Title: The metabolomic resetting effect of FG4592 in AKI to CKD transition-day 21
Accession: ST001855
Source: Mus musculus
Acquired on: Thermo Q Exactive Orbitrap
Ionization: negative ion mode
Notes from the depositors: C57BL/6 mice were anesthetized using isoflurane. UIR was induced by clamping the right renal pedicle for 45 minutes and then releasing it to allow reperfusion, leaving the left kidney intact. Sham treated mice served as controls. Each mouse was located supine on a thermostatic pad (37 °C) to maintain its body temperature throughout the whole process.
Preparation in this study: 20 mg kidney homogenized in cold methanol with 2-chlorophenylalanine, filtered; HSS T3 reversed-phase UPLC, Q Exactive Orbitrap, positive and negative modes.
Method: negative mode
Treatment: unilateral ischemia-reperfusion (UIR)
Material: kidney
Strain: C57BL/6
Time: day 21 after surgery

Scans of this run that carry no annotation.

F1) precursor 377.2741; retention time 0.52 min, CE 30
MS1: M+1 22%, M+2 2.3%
      m/e      Int.
 172.1728        80
 200.0849        70
 223.7457        72
 306.7787        80
 340.0641       100

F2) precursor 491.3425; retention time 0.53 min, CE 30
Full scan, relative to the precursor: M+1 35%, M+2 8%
      m/e      Int.
 433.2641       100
 434.2659        17

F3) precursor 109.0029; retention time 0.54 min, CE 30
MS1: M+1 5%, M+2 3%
      m/e      Int.
  55.9883         4
  65.9970         6
  66.0334       100
  67.0285        19
  81.0442         8
  99.9244        17
 109.0030        42

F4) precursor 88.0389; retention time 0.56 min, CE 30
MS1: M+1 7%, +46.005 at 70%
      m/e      Int.
  59.0123        13
  60.9914         2
  71.0120         6
  88.0389       100

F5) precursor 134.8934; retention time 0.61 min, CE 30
      m/e      Int.
  92.0239        18
  99.9240         2
 107.0350         1
 107.0487         1
 134.8934       100

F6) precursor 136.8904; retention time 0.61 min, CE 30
      m/e      Int.
  92.0491         4
  93.0331        46
  93.0441         7
  94.0282         4
  95.0234         1
  99.9242         1
 108.0439         1
 136.8906       100

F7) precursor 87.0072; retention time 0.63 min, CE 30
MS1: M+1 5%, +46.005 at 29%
      m/e      Int.
  59.0121         5
  87.0073       100

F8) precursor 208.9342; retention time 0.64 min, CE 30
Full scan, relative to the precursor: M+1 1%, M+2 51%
      m/e      Int.
  56.9974        43
 135.1328        59
 160.0658        54
 172.9574        54
 181.0719       100

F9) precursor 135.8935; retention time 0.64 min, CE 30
      m/e      Int.
  65.0128         5
  92.0239        91
  92.0491        19
  93.0273         8
  93.0330        61
  94.0283         2
  99.9246         8
 107.0487         6
 108.0440         8
 108.0551         2
 135.8935       100

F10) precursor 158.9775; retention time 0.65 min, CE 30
      m/e      Int.
  59.0121         3
  71.0122         2
  74.0231         3
  97.0642         8
 102.9873        22
 114.0544         2
 114.0909         7
 115.0750         3
 116.0490         3
 116.0701         2
 130.9824       100
 131.9833         8
 158.9772         3

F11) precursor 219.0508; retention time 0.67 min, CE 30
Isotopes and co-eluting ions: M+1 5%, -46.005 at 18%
      m/e      Int.
  56.0331        11
  88.0390        18
 120.0175        15
 124.9602        12
 146.0814        16
 154.9463        48
 158.0402        13
 158.1307        12
 172.9570       100
 175.0507        16
 201.8501        12

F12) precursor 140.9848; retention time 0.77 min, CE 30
      m/e      Int.
  69.0329        12
  70.0283         6
  85.0278         7
  96.0073        13
  96.0438        13
  97.0278        12
  97.9298        10
  98.0234       100
  98.0596         9
  99.9245        10
 100.0390        12

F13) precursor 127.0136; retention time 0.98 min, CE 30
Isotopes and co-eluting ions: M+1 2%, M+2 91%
      m/e      Int.
  52.9778         4
  55.0287         6
  70.0566         6
  82.0284        48
  83.0489        22
  84.0438        22
  85.0280        12
 127.0136       100

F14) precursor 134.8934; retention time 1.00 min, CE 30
      m/e      Int.
  65.0127         1
  75.0071         1
  92.0240        25
  99.9244         2
 107.0350         1
 134.8935       100

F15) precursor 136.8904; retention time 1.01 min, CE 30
      m/e      Int.
  92.0494         4
  93.0331        54
  93.0442         8
  94.0285         4
  94.0363         2
  99.9243         2
 136.8905       100

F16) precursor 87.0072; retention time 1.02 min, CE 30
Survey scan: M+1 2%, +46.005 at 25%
      m/e      Int.
  54.0086         2
  59.0121        10
  66.8867         2
  72.9329         2
  87.0073       100

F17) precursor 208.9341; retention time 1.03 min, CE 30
      m/e      Int.
  59.0123        59
  66.0330        62
  72.9916        66
 121.0284        90
 124.0391       100
 172.9568        75

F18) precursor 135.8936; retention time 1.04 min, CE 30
      m/e      Int.
  65.0126         2
  92.0239       100
  92.0490        15
  93.0330        53
  93.0443         7
  99.9242         7
 108.0442         8
 135.8936        79

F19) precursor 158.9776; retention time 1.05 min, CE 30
      m/e      Int.
  59.0121         4
  71.0119         2
  74.0232         2
  97.0643        13
 102.9873        27
 113.0955         8
 114.0906        10
 116.0485         3
 130.9823       100
 131.9828         9

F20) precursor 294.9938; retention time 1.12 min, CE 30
      m/e      Int.
 111.0075       100
 112.0107         4
 129.0182         3
 136.9868         3
 138.9864         7
 154.9977        13
 155.0145         3
 199.0050        11
 276.8225         3
 294.9938        16

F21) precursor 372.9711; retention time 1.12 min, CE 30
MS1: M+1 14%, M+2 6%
      m/e      Int.
  85.0276         4
 111.0074       100
 112.0106         4
 129.0179         5
 154.9978        11
 155.0147         4
 173.0082         5
 196.8942         6
 198.9541         9
 199.0051         5
 216.9650         4
 372.9717         4

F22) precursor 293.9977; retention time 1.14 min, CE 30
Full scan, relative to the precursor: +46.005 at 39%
      m/e      Int.
 106.9266         4
 111.0074       100
 114.0178         3
 129.0177         4
 138.9862         4
 154.9974        16
 198.0085         3
 199.0047         8
 293.9990         7

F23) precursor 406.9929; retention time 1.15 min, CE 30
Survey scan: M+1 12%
      m/e      Int.
 111.0074        49
 136.9866         3
 144.9952         2
 154.9972         3
 173.0082         3
 188.9853         8
 232.9760       100
 233.9784         7
 388.9829         3
 406.9932        21

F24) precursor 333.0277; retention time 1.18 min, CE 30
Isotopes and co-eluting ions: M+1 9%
      m/e      Int.
  85.0277         3
  96.9677         5
  99.9243        14
 100.9314         4
 111.0074        88
 115.0023        17
 115.9193        15
 116.9271         5
 129.0179         6
 133.0131        43
 158.0132        14
 159.0097       100
 217.0156         6
 333.0281        71

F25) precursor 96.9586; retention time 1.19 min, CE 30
      m/e      Int.
  79.9559         3
  96.9587       100

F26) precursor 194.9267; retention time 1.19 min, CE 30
      m/e      Int.
  96.9586       100

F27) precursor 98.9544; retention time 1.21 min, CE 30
      m/e      Int.
  81.9517         2
  98.9544       100

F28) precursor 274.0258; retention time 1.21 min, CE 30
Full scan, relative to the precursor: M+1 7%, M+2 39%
      m/e      Int.
  71.0123         3
  96.9586         2
  96.9682         5
 115.0023        42
 128.0341         9
 146.0446         7
 158.0133        42
 159.0096       100
 274.0260        39

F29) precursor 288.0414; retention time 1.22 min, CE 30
      m/e      Int.
  71.0121         4
  78.9573         4
  96.9681        44
  99.9244         9
 115.0020         4
 115.9194         5
 116.9270         2
 129.0178         3
 158.0138         3
 159.0093         7
 172.0291        43
 173.0253       100
 199.0007         5
 288.0416        42

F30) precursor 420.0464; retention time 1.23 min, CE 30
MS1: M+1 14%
      m/e      Int.
  72.9913         3
  96.9587       100
 146.0442         3

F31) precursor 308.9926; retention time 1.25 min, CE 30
      m/e      Int.
  72.9915        25
  80.1070        15
  95.8640        16
  96.9584       100
  96.9675        15
 113.0231        16
 132.0286        88
 133.0129        29
 174.9693        27

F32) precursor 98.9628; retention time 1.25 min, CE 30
      m/e      Int.
  78.9575        18
  80.9618        41
  81.9516        13
  98.9623       100

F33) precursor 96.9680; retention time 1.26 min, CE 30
      m/e      Int.
  78.9575       100
  96.9682        22

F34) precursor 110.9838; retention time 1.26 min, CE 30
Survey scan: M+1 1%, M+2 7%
      m/e      Int.
  78.9576       100
 110.9840         6

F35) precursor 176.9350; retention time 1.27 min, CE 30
      m/e      Int.
  78.9575       100
 158.9244        34
 176.9352        47

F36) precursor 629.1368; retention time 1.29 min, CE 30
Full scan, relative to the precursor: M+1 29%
      m/e      Int.
  78.9575        41
  96.9041         2
  96.9680        25
 176.9348         7
 194.9461        94
 211.0021         3
 237.9893         2
 279.0388         3
 292.9256         4
 322.0452       100

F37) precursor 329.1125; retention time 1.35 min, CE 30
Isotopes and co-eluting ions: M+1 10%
      m/e      Int.
  89.0227         2
 102.0546         8
 128.0341        14
 135.0287         3
 140.0106         5
 146.0447       100
 147.0477         2
 148.9898         2
 218.9963        12
 239.0029         3
 309.0294         7

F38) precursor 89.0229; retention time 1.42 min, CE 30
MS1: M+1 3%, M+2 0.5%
      m/e      Int.
  71.0123         3
  87.0073         2
  89.0229       100

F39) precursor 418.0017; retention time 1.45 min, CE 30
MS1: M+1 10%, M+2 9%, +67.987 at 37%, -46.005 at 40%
      m/e      Int.
 112.9843        12
 118.0498         2
 124.0061       100
 145.0608         7
 181.9652         3
 213.0490         4
 271.0047        13

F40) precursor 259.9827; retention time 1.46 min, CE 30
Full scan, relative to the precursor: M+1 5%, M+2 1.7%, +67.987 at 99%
      m/e      Int.
 118.0496        11
 124.0061       100
 191.9942         7

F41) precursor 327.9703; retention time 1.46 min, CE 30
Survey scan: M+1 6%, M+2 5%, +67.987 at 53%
      m/e      Int.
 112.9843         5
 118.0497         2
 124.0061       100
 191.9943        15

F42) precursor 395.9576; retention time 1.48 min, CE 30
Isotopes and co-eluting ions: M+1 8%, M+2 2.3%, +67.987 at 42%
      m/e      Int.
 112.9843        25
 118.0496         5
 124.0061       100
 191.9943        58

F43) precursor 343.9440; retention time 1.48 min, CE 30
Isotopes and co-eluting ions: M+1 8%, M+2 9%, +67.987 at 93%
      m/e      Int.
 112.9842        10
 124.0061       100
 191.9943        15

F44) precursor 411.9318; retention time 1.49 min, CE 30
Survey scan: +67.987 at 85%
      m/e      Int.
 112.9842        35
 118.0498         3
 124.0061       100
 191.9943        49

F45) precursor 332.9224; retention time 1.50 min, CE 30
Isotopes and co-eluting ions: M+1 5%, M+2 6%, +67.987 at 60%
      m/e      Int.
 112.9842       100

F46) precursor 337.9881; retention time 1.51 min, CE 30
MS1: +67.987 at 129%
      m/e      Int.
 102.9554        64
 103.0384         3
 112.9844        46
 116.0449         4
 118.0496       100
 128.0341         3
 128.9581         7
 145.0308         3
 148.0057         9
 157.0606         3
 186.0377        41
 186.9389        37
 187.0411         4
 202.0141         4

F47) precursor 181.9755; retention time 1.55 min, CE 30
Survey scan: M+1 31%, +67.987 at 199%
      m/e      Int.
  59.0123         2
  71.0123         3
  89.0229         5
 101.0229         4
 112.9842       100
 113.9876         6

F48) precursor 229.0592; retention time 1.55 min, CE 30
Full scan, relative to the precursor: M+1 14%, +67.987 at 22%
      m/e      Int.
 144.0655         2
 145.0606         8
 145.0971       100
 146.1002         4
 160.0603         5
 161.0919         6

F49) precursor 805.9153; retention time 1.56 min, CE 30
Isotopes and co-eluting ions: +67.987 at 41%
      m/e      Int.
 112.9842       100
 130.0606         2
 180.9724        39
 198.0491        13
 218.9490         3
 248.9604        43
 286.9393         6
 302.9127         3
 316.9492         6

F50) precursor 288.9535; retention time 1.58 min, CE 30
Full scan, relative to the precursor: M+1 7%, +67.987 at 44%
      m/e      Int.
  88.0389        11
 112.9842        84
 130.0605         8
 152.0430        14
 154.0611       100
 176.0437        14
 204.9764         2
 214.0434         2
 220.0311         2
 221.0665         5
 243.0621         2

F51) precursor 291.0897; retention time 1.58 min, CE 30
      m/e      Int.
  88.0386         5
 141.0656         8
 154.0611       100
 155.0655        10
 176.0429         9

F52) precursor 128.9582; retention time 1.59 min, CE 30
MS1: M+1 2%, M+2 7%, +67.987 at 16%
      m/e      Int.
  88.0389       100

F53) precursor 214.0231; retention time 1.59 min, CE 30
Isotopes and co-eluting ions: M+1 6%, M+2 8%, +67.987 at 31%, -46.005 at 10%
      m/e      Int.
  88.0389       100
  89.0421         2
 130.0609        32
 145.0971         8
 154.0609         2

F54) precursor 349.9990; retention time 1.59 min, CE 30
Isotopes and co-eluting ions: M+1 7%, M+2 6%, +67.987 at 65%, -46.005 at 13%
      m/e      Int.
  88.0389        45
 112.0499         4
 112.9842        71
 114.0544         4
 116.0337         3
 128.0336         3
 130.0609       100
 154.0611        94
 155.0642         4
 156.0269        12
 157.0364         3
 180.0375         3
 198.0490        33
 241.0921         4

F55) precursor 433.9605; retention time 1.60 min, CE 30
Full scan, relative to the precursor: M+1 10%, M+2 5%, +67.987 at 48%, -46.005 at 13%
      m/e      Int.
  88.0389        25
 102.9549         3
 112.9843       100
 127.9927         2
 130.0610        83
 154.0610        60
 156.0264        13
 173.1033         4
 180.0386         3
 198.0491        60
 241.0920         4
 265.1369         2
 277.2638         2
 400.4844         2

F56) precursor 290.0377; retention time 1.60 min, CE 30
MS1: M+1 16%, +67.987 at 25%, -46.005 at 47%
      m/e      Int.
  88.0386         4
 112.9844         8
 154.0611       100
 176.0435        12
 230.1508         4

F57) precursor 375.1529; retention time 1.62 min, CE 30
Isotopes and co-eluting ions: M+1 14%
      m/e      Int.
 154.0612       100
 155.0654         3

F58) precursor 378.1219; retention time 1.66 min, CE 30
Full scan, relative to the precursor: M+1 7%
      m/e      Int.
 100.0391         8
 142.0494        15
 145.0307         9
 154.0611       100
 155.0647        19
 156.0657         9
 173.0260        20
 175.0410         9
 217.0518        36
 230.0851        10
 245.0487        21
 277.0743        61
 288.0912         7
 378.1219        96

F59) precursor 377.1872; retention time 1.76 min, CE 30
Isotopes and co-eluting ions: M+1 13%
      m/e      Int.
  76.9394         2
  98.0056        34
 121.1546         3
 125.0166       100
 154.0618        19

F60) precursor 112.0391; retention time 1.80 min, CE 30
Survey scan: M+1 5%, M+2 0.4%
      m/e      Int.
  66.0335        10
  68.9943       100
  69.0330         6
  83.0123         5
  84.9894         2
  85.0281         6
 112.0391        20

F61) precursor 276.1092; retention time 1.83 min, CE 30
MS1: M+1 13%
      m/e      Int.
  96.9678         8
 101.0227        10
 114.0549       100
 121.0281        13
 128.0340        19
 173.0022        12

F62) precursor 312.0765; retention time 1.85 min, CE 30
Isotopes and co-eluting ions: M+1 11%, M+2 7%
      m/e      Int.
  89.0226         3
 126.9670         2
 132.0112       100
 134.0458        39

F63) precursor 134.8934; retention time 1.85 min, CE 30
      m/e      Int.
  75.0073         3
  92.0239        41
  99.9243         1
 107.0352         2
 134.8934       100

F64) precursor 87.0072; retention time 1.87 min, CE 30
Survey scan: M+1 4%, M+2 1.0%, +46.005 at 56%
      m/e      Int.
  56.0165         2
  59.0121        10
  70.9819         3
  72.9912         2
  87.0072       100

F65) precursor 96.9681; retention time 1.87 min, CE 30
      m/e      Int.
  78.9575       100
  96.9678        25

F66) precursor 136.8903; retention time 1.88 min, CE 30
      m/e      Int.
  92.0489         3
  93.0331        62
  93.0443        29
  94.0282         4
 108.0436         3
 109.0393         3
 136.8905       100

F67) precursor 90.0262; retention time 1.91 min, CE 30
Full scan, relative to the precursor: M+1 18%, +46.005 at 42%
      m/e      Int.
  59.0121        10
  71.0123        30
  87.0074        19
  90.0262       100

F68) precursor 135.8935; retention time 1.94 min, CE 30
      m/e      Int.
  75.0070         7
  92.0239       100
  92.0489         9
  93.0272         8
  93.0331        45
  93.0443        11
  94.0283         2
  99.9244         6
 108.0439         7
 135.8936        59

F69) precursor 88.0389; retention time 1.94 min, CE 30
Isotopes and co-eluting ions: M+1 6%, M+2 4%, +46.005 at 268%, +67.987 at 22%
      m/e      Int.
  59.0125        22
  60.9914         5
  71.0124        32
  88.0390       100

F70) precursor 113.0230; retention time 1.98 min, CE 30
      m/e      Int.
  57.0328         2
  68.9942       100
  69.0330         5
  85.0281         6
 113.0236         4

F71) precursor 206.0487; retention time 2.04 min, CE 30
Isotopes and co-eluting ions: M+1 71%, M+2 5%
      m/e      Int.
  73.0276         3
  77.0051       100
 144.0113         3
 161.0444         4
 206.0487         3

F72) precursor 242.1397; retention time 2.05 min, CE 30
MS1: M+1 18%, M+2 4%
      m/e      Int.
  58.0283         3
 109.0395         5
 110.0234        17
 111.0187         4
 139.0323         4
 140.0341        11
 152.0342         3
 153.0295       100
 163.0390         2
 182.1172         2
 183.0404        13
 184.0607         3
 200.0561         4

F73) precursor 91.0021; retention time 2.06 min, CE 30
      m/e      Int.
  53.7190         7
  65.0130       100
  72.3197         9

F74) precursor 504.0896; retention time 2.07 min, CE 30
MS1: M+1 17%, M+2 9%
      m/e      Int.
  78.9575        93
  96.9681        37
 102.0004         9
 193.9851         4
 275.1075         6
 280.0599         4
 291.0852         8
 309.0957        27
 355.0741         9
 357.0898        27
 389.0620       100
 390.0642         7
 476.0948         4
 504.0894         6

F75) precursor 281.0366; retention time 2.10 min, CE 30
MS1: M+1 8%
      m/e      Int.
  61.9868        61
 110.0234        29
 111.0188        49
 115.9191         9
 124.0061        12
 148.0427        57
 151.0252        27
 152.0338         9
 153.0293         8
 195.1136        11
 200.0561        43
 221.1041         9
 243.0624       100
 244.0658        17

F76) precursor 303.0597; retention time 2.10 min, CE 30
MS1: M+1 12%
      m/e      Int.
  59.0121         7
  82.9523         5
 113.0228        18
 123.0436         4
 125.0340        30
 125.0453        47
 127.0389         5
 151.0251       100
 186.1241         5
 206.0449         8
 222.0769        24
 223.0603         8
 267.0995        32
 268.1025         6

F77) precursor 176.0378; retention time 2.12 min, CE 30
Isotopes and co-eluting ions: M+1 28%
      m/e      Int.
  74.0232         8
  84.0440        14
  87.0071         2
  98.0233         5
 128.0340       100
 129.0379         3
 130.0862         2
 146.9600         6
 176.0368         7

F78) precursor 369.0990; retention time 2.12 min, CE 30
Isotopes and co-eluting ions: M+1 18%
      m/e      Int.
  86.0231         4
  88.0386         2
 124.0065        10
 134.0460       100
 151.0252         9

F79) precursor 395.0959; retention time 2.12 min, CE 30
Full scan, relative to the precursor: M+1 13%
      m/e      Int.
  92.6727         3
 104.2411         2
 114.4789         2
 151.0251       100
 161.2232         2
 232.2143         2
 295.9046         2
 354.5290         2

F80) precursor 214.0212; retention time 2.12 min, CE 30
      m/e      Int.
  61.9869        66
  74.0229         5
  99.9244         5
 115.9190         4
 128.0336         3
 130.0863       100
 151.0248        43
 170.1172         4
 173.0918        17
 177.9024        17

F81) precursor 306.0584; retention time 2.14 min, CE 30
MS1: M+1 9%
      m/e      Int.
  61.9869       100
 130.0857         3

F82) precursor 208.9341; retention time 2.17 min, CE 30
      m/e      Int.
  59.0123        46
  72.0463        40
  89.0226        44
 102.0974        46
 137.1619        49
 151.0243        72
 180.9658       100
 194.8830        58

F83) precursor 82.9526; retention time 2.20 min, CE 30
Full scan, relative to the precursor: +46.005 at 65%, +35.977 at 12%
      m/e      Int.
  66.9578         4
  82.9527       100

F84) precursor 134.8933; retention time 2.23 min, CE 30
      m/e      Int.
  65.0127         1
  92.0239        43
  99.9243         2
 107.0349         1
 134.8935       100

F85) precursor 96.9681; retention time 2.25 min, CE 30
      m/e      Int.
  78.9575       100
  96.9682        22

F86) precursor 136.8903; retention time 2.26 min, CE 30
      m/e      Int.
  92.0490         4
  93.0331        53
  93.0442        12
  94.0283         3
  94.0364         2
 108.0438         1
 123.0311         3
 136.8905       100

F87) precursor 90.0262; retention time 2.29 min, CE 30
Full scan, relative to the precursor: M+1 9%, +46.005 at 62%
      m/e      Int.
  59.0124        19
  71.0125        25
  87.0073        20
  90.0263       100

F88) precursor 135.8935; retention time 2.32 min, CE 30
      m/e      Int.
  65.0129         2
  92.0240       100
  92.0487         7
  93.0272         7
  93.0330        30
  93.0442         6
  99.9243         5
 108.0439         6
 135.8936        48

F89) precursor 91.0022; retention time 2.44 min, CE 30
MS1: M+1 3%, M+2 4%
      m/e      Int.
  59.0406        99
  61.9213       100

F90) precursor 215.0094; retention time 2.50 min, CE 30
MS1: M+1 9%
      m/e      Int.
  51.9421         1
  59.0120         1
 140.8716         1
 215.0097       100

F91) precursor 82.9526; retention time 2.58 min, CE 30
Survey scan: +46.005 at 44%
      m/e      Int.
  66.9577         4
  82.9526       100
